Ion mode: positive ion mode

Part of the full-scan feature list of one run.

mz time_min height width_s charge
381.030 4.04 4.7e2 4 -
757.216 4.05 2.6e2 5 1
382.140 4.08 3.4e2 3 -
172.095 4.10 3.3e2 3 1
354.115 4.10 2.8e2 3 1
1083.194 4.19 2.7e2 4 1
648.078 4.19 2.6e2 5 1
596.166 4.20 8.6e3 5 1
433.103 4.20 3.7e3 3 -
1245.245 4.20 1.9e3 4 1
434.114 4.20 1.2e3 4 1
623.118 4.20 9.9e2 4 2
596.725 4.20 6.6e2 2 -
595.745 4.20 6.4e2 3 -
596.910 4.20 4.9e2 3 2
1839.405 4.20 4.5e2 3 1
235.628 4.20 4.3e2 3 -
918.129 4.20 3.4e2 3 1
1243.244 4.20 3.1e2 4 1
235.548 4.20 3.0e2 3 -
1054.184 4.20 2.3e2 3 1
1211.308 4.20 2.2e2 3 1
597.717 4.20 2.1e2 2 -
287.053 4.21 2.4e2 4 1
973.211 4.21 2.3e2 3 1
697.091 4.22 4.1e2 6 1
617.149 4.22 2.9e2 5 1
489.032 4.22 2.4e2 4 1
449.102 4.24 2.5e3 4 1
565.152 4.24 7.0e2 3 1
1099.186 4.25 5.3e2 3 1
546.054 4.25 4.3e2 3 1
692.112 4.25 2.7e2 3 -
587.082 4.25 2.5e2 3 -
626.180 4.27 5.8e3 3 1
463.118 4.27 2.0e3 3 1
1275.261 4.27 5.5e2 3 1
647.159 4.27 5.0e2 3 -
1305.268 4.28 8.1e2 3 1
653.128 4.28 6.4e2 3 2
727.101 4.28 3.7e2 3 1
1271.326 4.28 3.5e2 2 1
663.132 4.28 2.9e2 3 -
443.294 4.29 2.2e2 3 1
741.223 4.30 4.3e2 3 1
1291.252 4.31 3.2e2 3 1
611.154 4.32 5.7e3 3 1
287.045 4.32 2.9e3 2 -
449.101 4.32 2.4e3 3 1
544.262 4.32 1.6e3 3 1
1277.238 4.32 1.3e3 3 1
667.080 4.32 1.3e3 4 1
288.053 4.32 8.4e2 3 1
633.140 4.32 6.3e2 3 1
381.029 4.32 5.9e2 4 1
664.074 4.32 3.2e2 3 -
953.129 4.32 3.2e2 3 1
649.116 4.32 2.7e2 3 1
514.250 4.34 1.6e3 4 1
383.140 4.41 1.2e3 3 1
160.043 4.41 2.1e2 4 -
365.114 4.41 2.1e2 3 -
579.134 4.54 1.0e4 2 -
579.743 4.54 5.8e2 3 -
347.165 4.54 4.1e2 3 -
581.386 4.54 2.8e2 4 -
1211.256 4.54 2.5e2 4 1
433.089 4.55 6.2e3 3 -
434.113 4.55 3.5e3 4 -
581.177 4.55 3.1e3 4 1
1791.424 4.55 1.2e3 3 1
579.869 4.55 9.5e2 3 -
1067.198 4.55 6.6e2 5 1
433.716 4.55 6.5e2 2 -
725.230 4.55 6.5e2 3 1
287.051 4.55 6.3e2 4 1
1179.321 4.55 5.7e2 3 1
434.609 4.55 5.4e2 3 -
433.608 4.55 5.1e2 2 -
580.710 4.55 4.8e2 3 -
580.894 4.55 4.5e2 3 -
601.154 4.55 3.9e2 4 1
921.141 4.55 3.9e2 5 1
617.130 4.55 3.1e2 4 1
918.131 4.55 2.8e2 4 1
581.881 4.55 2.6e2 3 -
1064.191 4.55 2.2e2 4 1
363.142 4.55 2.2e2 3 1
1213.255 4.56 9.6e2 5 1
681.099 4.57 2.8e2 6 1
530.057 4.58 7.5e2 6 1
676.117 4.58 6.8e2 6 1
571.085 4.58 2.8e2 6 1
468.247 4.59 4.7e2 4 1
609.175 4.62 6.7e3 3 1
463.117 4.62 2.7e3 3 1
706.128 4.62 2.6e2 2 -
560.070 4.63 3.7e2 3 1
438.229 4.65 3.1e3 3 -
439.239 4.65 1.1e3 3 1
